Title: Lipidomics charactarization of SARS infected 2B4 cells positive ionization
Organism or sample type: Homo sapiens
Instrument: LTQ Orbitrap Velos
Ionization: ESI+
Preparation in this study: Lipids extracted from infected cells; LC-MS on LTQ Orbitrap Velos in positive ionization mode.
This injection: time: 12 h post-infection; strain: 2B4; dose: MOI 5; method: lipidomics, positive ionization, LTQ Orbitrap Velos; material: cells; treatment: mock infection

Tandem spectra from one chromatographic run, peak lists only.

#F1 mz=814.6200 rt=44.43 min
> 120.9660 <4>
> 164.0080 <5>
> 184.0731 <100>
> 185.0768 <22>
> 186.0775 <10>
> 651.5341 <4>
> 673.5154 <18>

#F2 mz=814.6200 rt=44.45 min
> 184.0278 <100>
> 185.0112 <25>
> 186.0149 <9>
> 629.5903 <4>
> 673.5648 <62>
> 691.5562 <5>
> 755.5701 <10>
> 771.5331 <69>

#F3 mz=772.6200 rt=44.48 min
> 184.0205 <100>
> 184.9874 <16>
> 186.0047 <5>
> 631.5416 <6>
> 674.5872 <4>
> 713.6023 <5>
> 729.5396 <30>

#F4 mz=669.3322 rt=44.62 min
> 277.3192 <10>
> 295.2698 <94>
> 340.0081 <27>
> 652.3031 <100>

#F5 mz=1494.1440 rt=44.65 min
> 733.6249 <8>
> 734.6591 <97>
> 735.6671 <74>
> 748.6353 <12>
> 749.6565 <10>
> 760.6379 <86>
> 761.6537 <100>
> 762.7514 <12>
> 774.7540 <11>
> 775.7308 <12>
> 917.7264 <4>
> 918.7632 <6>
> 943.7522 <3>
> 944.7103 <4>
> 1436.2042 <12>

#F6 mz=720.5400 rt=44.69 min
> 184.0125 <16>
> 577.5656 <9>
> 578.6037 <14>
> 579.5728 <100>

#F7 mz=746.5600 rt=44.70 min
> 184.0282 <69>
> 185.0214 <6>
> 603.6185 <9>
> 604.6095 <14>
> 605.5873 <100>
> 606.3119 <4>
> 703.5278 <16>

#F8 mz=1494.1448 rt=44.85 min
> 732.6906 <5>
> 733.6919 <12>
> 734.6449 <76>
> 748.7371 <12>
> 759.6834 <3>
> 760.6329 <100>
> 761.6672 <11>
> 762.7640 <10>
> 774.6931 <9>
> 917.7937 <5>
> 943.8198 <3>
> 1435.3015 <6>

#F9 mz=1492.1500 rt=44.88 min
> 706.6406 <17>
> 732.6415 <100>
> 734.6489 <7>
> 746.7117 <10>
> 758.6558 <6>
> 760.6151 <89>
> 761.6191 <4>
> 774.6536 <11>
> 786.7373 <21>
> 800.7728 <3>
> 915.7178 <4>
> 943.7527 <10>
> 1433.2101 <7>

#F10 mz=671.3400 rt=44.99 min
> 295.2522 <54>
> 296.2576 <23>
> 297.3373 <23>
> 340.0403 <9>
> 341.1041 <8>
> 342.0966 <13>
> 615.3320 <10>
> 652.4600 <5>
> 653.6911 <22>
> 654.3630 <100>
> 659.5845 <3>

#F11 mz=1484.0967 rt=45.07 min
> 604.6281 <13>
> 691.3912 <13>
> 716.7709 <15>
> 719.8203 <26>
> 734.4127 <17>
> 735.6599 <58>
> 736.6651 <36>
> 748.7183 <73>
> 749.7925 <72>
> 750.5881 <100>
> 762.4182 <12>
> 766.8000 <18>
> 780.8607 <23>
> 794.7411 <34>
> 918.8978 <17>
> 933.2688 <16>
> 1422.0459 <19>
> 1425.3995 <15>

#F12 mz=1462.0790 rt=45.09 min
> 502.1849 <13>
> 577.6620 <22>
> 692.6068 <15>
> 706.7157 <25>
> 716.8385 <27>
> 718.6970 <100>
> 730.5390 <25>
> 732.6755 <51>
> 734.4250 <11>
> 744.5989 <47>
> 758.8077 <11>
> 760.5563 <32>
> 761.5438 <14>
> 784.6708 <17>
> 786.7559 <18>
> 800.8035 <12>
> 884.6401 <37>
> 885.8346 <17>

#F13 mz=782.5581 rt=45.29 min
> 184.0622 <63>
> 599.5600 <20>
> 641.6095 <3>
> 722.7429 <3>
> 723.5679 <100>

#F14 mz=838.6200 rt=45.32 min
> 184.0040 <100>
> 185.0021 <21>
> 186.0181 <5>
> 653.6442 <42>

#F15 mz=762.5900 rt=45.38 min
> 184.0303 <100>
> 185.0007 <28>
> 186.0214 <11>
> 378.2900 <5>

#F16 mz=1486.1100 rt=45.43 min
> 692.7072 <36>
> 706.5732 <14>
> 718.7081 <96>
> 719.8768 <15>
> 742.6128 <20>
> 744.6233 <35>
> 754.7852 <17>
> 762.6727 <25>
> 768.5326 <100>
> 770.7041 <27>
> 778.6461 <14>
> 782.7894 <49>
> 783.7693 <30>
> 794.8456 <27>
> 795.8478 <31>
> 966.8943 <24>
> 1427.4479 <28>
> 1456.6221 <21>

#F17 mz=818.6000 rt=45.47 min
> 184.0003 <100>
> 550.3557 <12>
> 633.6327 <16>
> 677.5964 <25>
> 758.6047 <13>
> 759.5905 <23>

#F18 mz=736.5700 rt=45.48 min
> 124.9997 <5>
> 184.0731 <100>
> 185.0768 <25>
> 186.0776 <12>

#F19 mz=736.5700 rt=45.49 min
> 184.0286 <100>
> 185.0077 <31>
> 186.0237 <14>
> 378.2865 <6>
> 693.5186 <5>
> 718.5872 <4>

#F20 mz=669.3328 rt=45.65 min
> 95.0857 <84>
> 95.9864 <35>
> 96.9061 <35>
> 109.1012 <62>
> 196.9475 <31>
> 205.8379 <29>
> 232.9016 <33>
> 283.2634 <92>
> 290.1348 <29>
> 311.2954 <65>
> 326.8183 <30>
> 336.0092 <38>
> 340.0057 <100>
> 373.1030 <34>
> 502.1830 <35>
> 517.9407 <35>
> 548.8164 <33>
> 557.3785 <100>

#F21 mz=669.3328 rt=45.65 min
> 277.2426 <9>
> 283.2283 <9>
> 295.2672 <100>
> 311.2629 <11>
> 312.3259 <3>
> 340.0160 <29>
> 545.5769 <5>
> 557.4226 <3>
> 613.4822 <33>
> 650.7701 <7>
> 652.2105 <93>

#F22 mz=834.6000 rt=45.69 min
> 184.0263 <100>
> 649.5744 <5>
> 650.5983 <4>
> 651.6165 <9>
> 747.5515 <3>
> 774.5643 <24>
> 775.5793 <35>

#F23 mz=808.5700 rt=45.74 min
> 184.0196 <77>
> 625.5661 <20>
> 653.5925 <6>
> 748.6100 <3>
> 749.5670 <100>
> 750.3204 <4>

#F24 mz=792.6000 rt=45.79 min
> 184.0523 <20>
> 607.6599 <3>
> 650.6464 <14>
> 651.6089 <100>
> 652.3108 <4>
> 733.6115 <4>
> 748.5942 <13>
> 749.5847 <7>

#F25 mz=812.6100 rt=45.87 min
> 184.0517 <100>
> 185.0255 <8>
> 627.5951 <17>
> 753.5640 <4>
> 812.6157 <14>

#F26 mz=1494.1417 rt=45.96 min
> 732.6539 <8>
> 733.6688 <15>
> 734.6423 <90>
> 748.6329 <16>
> 760.6271 <100>
> 761.6292 <19>
> 762.6639 <10>
> 774.7059 <14>
> 775.7772 <4>
> 776.7769 <4>
> 917.7124 <4>
> 943.7026 <10>
> 944.7592 <8>
> 1435.2406 <5>

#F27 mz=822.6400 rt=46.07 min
> 184.0116 <100>
> 184.9992 <7>
> 549.5339 <4>
> 551.5654 <4>
> 639.5053 <7>
> 681.6255 <11>
> 763.5720 <23>

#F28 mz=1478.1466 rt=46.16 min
> 718.6428 <92>
> 732.6396 <13>
> 733.6825 <3>
> 734.6299 <21>
> 744.6627 <22>
> 745.6424 <5>
> 746.6527 <4>
> 748.7117 <3>
> 758.6599 <4>
> 760.6518 <100>
> 774.6437 <17>
> 901.7634 <5>
> 943.7395 <9>
> 1419.1487 <6>

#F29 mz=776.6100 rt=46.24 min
> 184.0177 <100>
> 185.0161 <24>
> 185.9986 <7>
> 387.2948 <9>
> 390.2727 <23>
> 392.2802 <6>
> 758.5914 <6>

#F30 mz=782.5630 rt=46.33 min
> 184.0410 <57>
> 599.5931 <20>
> 627.6013 <39>
> 641.6362 <4>
> 723.5566 <100>
> 724.1963 <5>

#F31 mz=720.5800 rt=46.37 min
> 184.0281 <100>
> 185.0001 <22>
> 186.0157 <8>
> 479.3421 <3>
> 480.4465 <3>
> 579.5800 <17>

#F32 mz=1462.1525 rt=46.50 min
> 718.6492 <88>
> 732.6605 <11>
> 744.6792 <100>
> 758.6795 <13>
> 901.7902 <6>
> 927.7361 <7>
> 1403.2573 <6>

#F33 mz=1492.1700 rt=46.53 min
> 718.6301 <71>
> 732.6046 <27>
> 744.7188 <37>
> 745.6813 <14>
> 746.6957 <22>
> 747.6988 <22>
> 748.6665 <31>
> 758.6749 <6>
> 759.6792 <4>
> 760.7240 <20>
> 762.7195 <6>
> 774.6492 <100>
> 788.7150 <12>
> 901.6975 <5>
> 957.7994 <7>
> 1433.1813 <10>

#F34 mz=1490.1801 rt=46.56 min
> 718.7274 <6>
> 719.7005 <10>
> 720.6398 <4>
> 732.6849 <3>
> 744.6680 <87>
> 745.6675 <87>
> 746.6688 <100>
> 758.6957 <13>
> 759.6721 <13>
> 760.6753 <14>
> 770.7102 <4>
> 771.7884 <9>
> 772.6819 <11>
> 774.7202 <3>
> 927.8287 <8>
> 928.8042 <6>
> 929.7754 <9>
> 1431.1759 <9>

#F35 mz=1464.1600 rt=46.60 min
> 718.6593 <73>
> 719.6605 <61>
> 720.6804 <43>
> 732.7527 <14>
> 733.7986 <9>
> 734.7738 <5>
> 744.6614 <46>
> 745.7155 <72>
> 746.7249 <100>
> 758.6849 <8>
> 759.7436 <9>
> 760.7593 <14>
> 901.7490 <6>
> 902.8525 <5>
> 928.8461 <6>
> 929.8773 <4>
> 1405.2352 <9>

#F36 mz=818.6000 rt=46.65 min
> 184.0016 <100>
> 550.3353 <14>
> 633.6219 <17>
> 676.5760 <4>
> 677.5898 <12>
> 758.5998 <8>
> 759.5861 <60>
> 760.6086 <4>
> 774.5623 <4>
> 775.6196 <4>

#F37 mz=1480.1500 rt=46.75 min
> 718.6418 <53>
> 719.6678 <85>
> 720.6549 <55>
> 733.6605 <16>
> 734.6292 <35>
> 735.6460 <18>
> 736.6918 <9>
> 744.7760 <10>
> 745.6489 <21>
> 746.7546 <38>
> 748.6129 <11>
> 760.6581 <63>
> 761.6479 <100>
> 762.6982 <57>
> 774.7526 <18>
> 775.6143 <17>
> 776.7212 <9>
> 1421.1498 <19>

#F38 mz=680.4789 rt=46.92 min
> 184.1232 <9>
> 309.3084 <4>
> 535.5950 <6>
> 557.6097 <5>
> 568.4682 <9>
> 623.4421 <26>
> 624.5416 <100>
> 625.6886 <3>
> 662.5005 <20>
> 663.5793 <11>

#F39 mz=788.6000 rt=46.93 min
> 184.0503 <100>
> 185.0356 <22>
> 186.0422 <6>
> 603.6089 <27>
> 729.5359 <6>
> 745.6393 <4>

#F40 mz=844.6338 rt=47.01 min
> 182.1335 <100>
> 184.0282 <4>
> 659.6645 <20>
> 783.5992 <4>
> 784.5840 <47>
> 785.6037 <45>
> 786.6014 <4>
> 826.6421 <3>

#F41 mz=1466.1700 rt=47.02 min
> 718.6212 <42>
> 719.6277 <45>
> 720.6397 <89>
> 721.6199 <16>
> 722.7534 <6>
> 732.6989 <10>
> 733.7640 <10>
> 734.6267 <16>
> 745.7098 <12>
> 746.6729 <100>
> 747.6708 <84>
> 748.6570 <80>
> 760.6547 <26>
> 761.7477 <12>
> 762.7563 <8>
> 903.7111 <12>
> 929.8489 <8>
> 1407.2313 <17>

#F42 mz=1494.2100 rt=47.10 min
> 718.5992 <6>
> 719.6396 <8>
> 720.6394 <15>
> 734.6752 <15>
> 746.7180 <82>
> 747.6786 <100>
> 748.6732 <64>
> 749.6953 <6>
> 760.6896 <26>
> 761.7340 <16>
> 762.7098 <14>
> 774.6758 <17>
> 775.6688 <9>
> 776.7480 <4>
> 929.7272 <4>
> 930.7655 <9>
> 931.8206 <6>
> 1435.3358 <11>

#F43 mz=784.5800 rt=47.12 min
> 184.0153 <100>
> 184.9474 <6>
> 600.5509 <8>
> 601.6216 <3>
> 627.5839 <4>
> 628.6046 <12>
> 629.5958 <36>
> 643.5970 <4>
> 659.5850 <3>
> 723.5936 <5>
> 724.5607 <50>
> 725.5535 <44>

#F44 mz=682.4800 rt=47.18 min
> 229.9109 <10>
> 279.3287 <9>
> 283.3524 <27>
> 311.3622 <29>
> 345.2962 <19>
> 383.4618 <9>
> 411.4221 <8>
> 452.3542 <8>
> 502.6104 <100>
> 504.8053 <15>
> 520.6113 <14>
> 536.6418 <68>
> 558.6448 <59>
> 626.5699 <14>
> 647.5917 <8>
> 664.6356 <34>
> 665.6987 <94>
> 673.9136 <15>

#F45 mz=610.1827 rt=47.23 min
> 91.0574 <14>
> 149.0446 <33>
> 167.0551 <12>
> 221.0840 <43>
> 239.0947 <27>
> 281.0507 <24>
> 285.0092 <100>
> 299.0611 <42>
> 344.9758 <15>
> 355.0695 <82>
> 385.1460 <9>
> 400.9839 <19>
> 418.9943 <14>
> 440.2059 <18>
> 441.2095 <26>
> 496.2691 <16>
> 497.2712 <34>
> 498.2742 <11>

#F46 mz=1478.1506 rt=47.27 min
> 718.6254 <88>
> 719.5988 <4>
> 720.7087 <6>
> 732.6190 <42>
> 733.8497 <4>
> 734.6052 <17>
> 744.6145 <14>
> 745.6567 <4>
> 746.6440 <50>
> 758.7450 <6>
> 760.6569 <100>
> 772.8010 <4>
> 774.7009 <12>
> 901.6932 <5>
> 915.7437 <4>
> 943.7638 <6>
> 1419.2667 <9>

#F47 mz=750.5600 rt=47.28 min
> 93.0695 <5>
> 131.0858 <5>
> 184.0732 <100>
> 184.0961 <4>
> 185.0768 <34>
> 186.0772 <33>
> 204.0617 <5>
> 268.9978 <4>
> 327.0640 <16>
> 344.8373 <4>
> 359.2598 <6>
> 361.2781 <9>
> 364.2617 <10>
> 387.2879 <36>
> 416.1658 <5>
> 477.7196 <4>
> 607.3794 <8>
> 680.1641 <6>

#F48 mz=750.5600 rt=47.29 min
> 184.0143 <22>
> 185.0329 <10>
> 186.1109 <7>
> 359.2864 <10>
> 361.3365 <18>
> 364.2494 <100>
> 365.3777 <4>
> 387.2606 <51>
> 390.2855 <62>
> 392.3000 <50>
> 609.6544 <15>
> 732.6394 <35>

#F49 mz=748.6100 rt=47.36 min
> 184.0375 <100>
> 185.0145 <27>
> 186.0525 <11>
> 364.2632 <10>
> 385.2875 <4>

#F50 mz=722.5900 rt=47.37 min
> 184.0451 <100>
> 185.0203 <31>
> 186.0161 <14>
> 364.2692 <8>
> 663.5130 <49>

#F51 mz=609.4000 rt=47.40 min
> 496.3323 <5>
> 497.3111 <11>
> 552.4354 <27>
> 553.3761 <100>
> 554.0212 <5>

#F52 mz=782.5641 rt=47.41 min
> 184.0250 <66>
> 599.5658 <18>
> 627.5919 <100>
> 628.2401 <4>
> 641.5852 <23>
> 723.5371 <99>

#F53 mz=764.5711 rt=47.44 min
> 184.0187 <41>
> 185.0912 <11>
> 186.0617 <13>
> 361.3456 <4>
> 373.3015 <5>
> 378.2798 <100>
> 379.3210 <3>
> 387.2868 <57>
> 392.2867 <17>
> 404.3853 <19>
> 406.3920 <8>
> 579.6559 <5>
> 623.6482 <48>
> 663.5839 <13>
> 746.7518 <22>

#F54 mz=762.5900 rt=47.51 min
> 184.0524 <100>
> 185.0502 <27>
> 186.0281 <13>
> 378.2887 <5>
> 577.6058 <8>

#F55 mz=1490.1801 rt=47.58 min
> 718.6661 <9>
> 720.6080 <9>
> 744.6273 <59>
> 746.6542 <100>
> 758.6369 <11>
> 760.6422 <11>
> 770.6337 <4>
> 772.7406 <17>
> 927.7150 <7>
> 1431.2240 <6>

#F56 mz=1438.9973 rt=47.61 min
> 692.6760 <7>
> 693.5931 <4>
> 718.6762 <48>
> 719.6801 <58>
> 720.6906 <100>
> 721.6093 <85>
> 732.7457 <11>
> 733.7222 <7>
> 734.7534 <13>
> 735.6176 <7>
> 746.7311 <7>
> 747.7457 <5>
> 901.7748 <4>
> 902.8800 <10>
> 903.7802 <7>
> 904.8293 <5>
> 1380.3250 <8>

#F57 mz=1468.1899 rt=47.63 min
> 720.6653 <68>
> 721.6668 <93>
> 722.6636 <49>
> 734.7250 <11>
> 735.6602 <16>
> 736.7957 <5>
> 746.6825 <61>
> 747.7028 <100>
> 748.6877 <69>
> 760.6899 <10>
> 761.6940 <18>
> 762.8109 <14>
> 904.7686 <8>
> 905.8700 <6>
> 929.8589 <4>
> 930.7410 <9>
> 931.7579 <7>
> 1409.3506 <14>

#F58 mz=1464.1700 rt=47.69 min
> 718.6562 <51>
> 720.6344 <37>
> 732.6943 <14>
> 734.7251 <4>
> 744.7749 <35>
> 746.7001 <100>
> 758.6458 <5>
> 760.7911 <10>
> 901.7155 <7>
> 927.7385 <4>
> 1405.2144 <7>

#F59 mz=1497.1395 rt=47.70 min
> 703.5793 <10>
> 720.8212 <10>
> 721.7175 <32>
> 722.6960 <10>
> 746.7099 <15>
> 747.7223 <43>
> 748.7208 <59>
> 749.7229 <100>
> 750.7387 <40>
> 751.6960 <27>
> 761.6423 <10>
> 762.8508 <13>
> 763.6975 <47>
> 775.6593 <28>
> 776.8445 <13>
> 791.7424 <10>
> 933.8400 <11>
> 1438.3557 <29>

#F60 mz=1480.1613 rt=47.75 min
> 719.5959 <4>
> 720.6526 <100>
> 721.7258 <3>
> 733.6362 <5>
> 734.6411 <31>
> 746.6871 <36>
> 747.6848 <7>
> 748.6956 <9>
> 760.6279 <82>
> 761.6599 <6>
> 762.6991 <4>
> 774.6079 <15>
> 903.8364 <3>
> 917.8241 <4>
> 943.7393 <11>
> 1421.2939 <8>

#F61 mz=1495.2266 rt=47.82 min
> 720.7637 <15>
> 721.7594 <17>
> 722.7323 <22>
> 723.7023 <8>
> 734.8186 <10>
> 746.8259 <42>
> 747.7150 <87>
> 748.8184 <100>
> 749.6992 <72>
> 750.6614 <29>
> 760.7767 <18>
> 761.7317 <17>
> 762.7723 <22>
> 763.8091 <11>
> 774.7664 <19>
> 775.7220 <18>
> 776.7372 <10>
> 1437.3110 <23>

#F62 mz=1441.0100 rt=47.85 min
> 720.6444 <100>
> 721.6672 <80>
> 722.6122 <4>
> 734.8054 <13>
> 735.7057 <13>
> 903.7863 <3>
> 904.8687 <8>
> 1382.4385 <5>

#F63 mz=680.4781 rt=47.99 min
> 186.2132 <8>
> 245.2682 <10>
> 296.3615 <3>
> 309.3836 <8>
> 311.2178 <5>
> 339.2836 <3>
> 341.3812 <4>
> 342.7624 <7>
> 551.7623 <6>
> 557.6063 <7>
> 561.5201 <10>
> 608.3370 <4>
> 623.4269 <12>
> 624.5040 <66>
> 662.4936 <86>
> 663.5446 <100>

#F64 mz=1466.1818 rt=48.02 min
> 719.7054 <4>
> 720.6670 <85>
> 734.7731 <13>
> 746.6722 <100>
> 747.6885 <6>
> 748.7017 <3>
> 760.6665 <13>
> 903.7178 <7>
> 929.7489 <8>
> 1407.3213 <7>

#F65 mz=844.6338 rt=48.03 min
> 182.1366 <100>
> 182.9107 <3>
> 659.6701 <10>
> 784.5773 <10>
> 785.6515 <19>

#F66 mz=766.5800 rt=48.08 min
> 184.0114 <51>
> 378.2667 <5>
> 390.2751 <3>
> 526.3661 <5>
> 625.5499 <100>
> 707.5220 <41>
> 723.6208 <7>

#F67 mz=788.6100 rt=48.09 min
> 184.0193 <100>
> 184.9811 <15>
> 185.9932 <5>
> 603.5858 <19>

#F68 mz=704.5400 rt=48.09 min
> 184.0731 <100>
> 185.0767 <10>
> 266.2842 <3>
> 267.2870 <4>
> 339.2890 <24>
> 340.2923 <42>
> 341.2951 <26>
> 364.2607 <5>
> 365.2641 <7>
> 366.2670 <4>

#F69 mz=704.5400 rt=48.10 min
> 184.0274 <21>
> 339.2656 <16>
> 340.2792 <28>
> 341.2833 <18>
> 364.2663 <67>
> 365.2633 <100>
> 366.2473 <62>
> 391.2917 <4>
> 392.2686 <3>
> 563.5520 <6>
> 686.5929 <34>

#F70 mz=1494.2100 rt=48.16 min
> 720.6553 <15>
> 721.7494 <8>
> 733.7164 <3>
> 734.7067 <15>
> 746.6843 <52>
> 747.6663 <100>
> 748.6639 <63>
> 749.6917 <4>
> 760.6829 <19>
> 761.7369 <14>
> 762.7505 <11>
> 772.6959 <6>
> 773.7781 <10>
> 774.7310 <14>
> 929.8396 <4>
> 930.8304 <8>
> 931.7084 <6>
> 1435.2194 <9>

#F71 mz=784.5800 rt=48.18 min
> 184.0392 <100>
> 184.9603 <6>
> 600.5789 <5>
> 601.6617 <3>
> 629.6093 <6>
> 724.5882 <31>
> 725.5693 <36>

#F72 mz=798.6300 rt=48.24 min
> 184.0082 <100>
> 185.0175 <17>
> 186.0060 <4>
> 657.5989 <5>
> 739.5570 <6>
> 755.5466 <25>

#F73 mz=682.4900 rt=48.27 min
> 264.2082 <34>
> 279.3366 <6>
> 280.2850 <10>
> 283.3100 <14>
> 311.3108 <18>
> 441.2515 <19>
> 442.2654 <31>
> 502.5363 <39>
> 504.5971 <6>
> 520.6566 <13>
> 535.5223 <6>
> 536.6262 <9>
> 558.5993 <6>
> 562.5655 <94>
> 584.5449 <100>
> 626.6211 <13>
> 664.5439 <34>
> 665.5404 <63>

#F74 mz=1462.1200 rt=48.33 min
> 714.8608 <5>
> 716.7288 <37>
> 718.6999 <48>
> 719.3506 <16>
> 720.8082 <33>
> 730.6743 <14>
> 732.8546 <6>
> 742.7061 <43>
> 744.7225 <100>
> 745.4332 <4>
> 746.7367 <57>
> 758.7570 <10>
> 760.6296 <10>
> 772.8259 <14>
> 829.7993 <5>
> 840.8346 <7>
> 884.5890 <11>
> 1403.1924 <7>
